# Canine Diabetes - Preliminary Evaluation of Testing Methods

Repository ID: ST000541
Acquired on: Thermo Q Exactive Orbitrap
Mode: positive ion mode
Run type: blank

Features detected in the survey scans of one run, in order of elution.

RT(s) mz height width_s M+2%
536 213.1843 1.1e5 2 -
536 91.5045 9.3e4 4 -
537 309.2263 2.7e5 4 -
537 102.0063 3.0e5 5 -
537 365.1198 2.1e5 2 -
537 79.0178 2.6e5 1 -
537 326.2529 9.5e4 4 -
537 73.5316 1.4e5 4 -
538 117.0279 6.9e4 3 -
538 79.0178 2.8e5 1 -
538 95.0438 2.3e5 1 -
538 129.1273 1.4e5 7 -
538 90.5500 7.5e4 2 -
539 83.5168 2.5e5 2 -
539 82.5184 9.6e4 11 -
540 88.5090 1.0e5 9 -
540 363.2368 2.5e5 4 -
540 201.0956 1.1e5 4 -
540 223.1302 7.2e4 4 -
540 95.0438 2.3e5 1 -
540 346.2301 6.9e4 2 -
541 221.6087 4.6e5 2 -
541 291.1949 8.3e4 2 -
541 385.2189 7.8e4 5 -
541 327.2159 7.8e4 4 -
541 153.0544 2.1e5 11 -
541 73.5316 1.4e5 1 -
541 90.5499 7.1e4 1 -
541 229.1406 2.9e5 2 -
541 91.5045 8.1e4 2 -
541 207.1587 4.8e5 2 -
541 224.1851 2.7e5 2 -
541 77.9985 1.4e5 8 -
542 79.0178 2.9e5 2 -
542 83.5168 2.5e5 1 -
542 88.5090 1.0e5 2 -
542 95.0438 2.6e5 3 -
542 102.1414 1.4e5 2 -
542 91.5045 9.6e4 3 -
543 345.2264 3.5e5 2 -
543 380.2635 2.1e5 2 -
543 101.9254 1.1e5 3 -
543 73.5316 1.5e5 1 -
543 102.1434 7.0e4 1 -
543 177.1270 8.8e4 3 -
544 77.9985 1.3e5 1 -
544 82.5371 4.0e5 4 -
544 83.5169 2.3e5 2 -
544 88.5090 1.1e5 3 -
544 90.5498 8.4e4 4 -
545 90.5067 2.2e5 3 -
545 77.9985 1.3e5 1 -
545 83.5169 2.5e5 2 -
545 82.5371 4.2e5 5 -
546 79.0178 2.5e5 1 -
546 363.2367 1.9e5 2 -
546 73.5316 1.3e5 2 -
546 91.5045 8.0e4 2 -
546 77.9985 1.4e5 2 -
546 102.1414 1.2e5 3 -
546 82.5184 8.6e4 1 -
546 101.9274 8.0e4 2 -
547 88.5089 8.5e4 1 -
547 77.9985 1.3e5 1 -
547 79.0178 2.9e5 2 -
548 90.5067 2.0e5 1 -
548 88.5088 9.4e4 1 -
549 83.5169 2.5e5 3 -
549 88.5090 9.6e4 5 -
549 91.5045 1.1e5 7 -
549 90.5068 2.4e5 2 -
549 73.5316 1.5e5 3 -
549 183.1377 1.2e5 4 -
550 95.0438 2.7e5 5 -
550 88.0757 2.5e5 40 -
550 223.1301 1.0e5 5 -
550 269.1355 8.9e4 12 -
550 177.1270 2.3e5 3 -
550 82.5192 7.0e4 2 -
551 177.1480 8.9e4 3 -
551 90.5066 2.1e5 1 -
551 199.1304 1.4e5 3 -
552 82.5371 3.9e5 2 -
552 83.5169 2.5e5 2 -
552 73.5317 1.5e5 2 -
552 90.5067 2.2e5 2 -
552 219.1376 8.6e4 3 -
553 171.1012 4.9e5 3 -
553 79.0178 2.4e5 2 -
553 268.0850 1.3e5 2 -
553 268.2113 9.5e4 2 -
553 209.1164 7.3e4 2 -
553 189.1118 2.9e5 2 -
553 175.5727 2.8e5 2 -
553 143.5515 8.7e4 2 -
553 251.1847 8.6e4 2 -
553 82.5371 3.9e5 6 -
554 125.0960 1.1e5 4 -
554 77.9985 1.3e5 2 -
554 134.5460 8.7e4 2 -
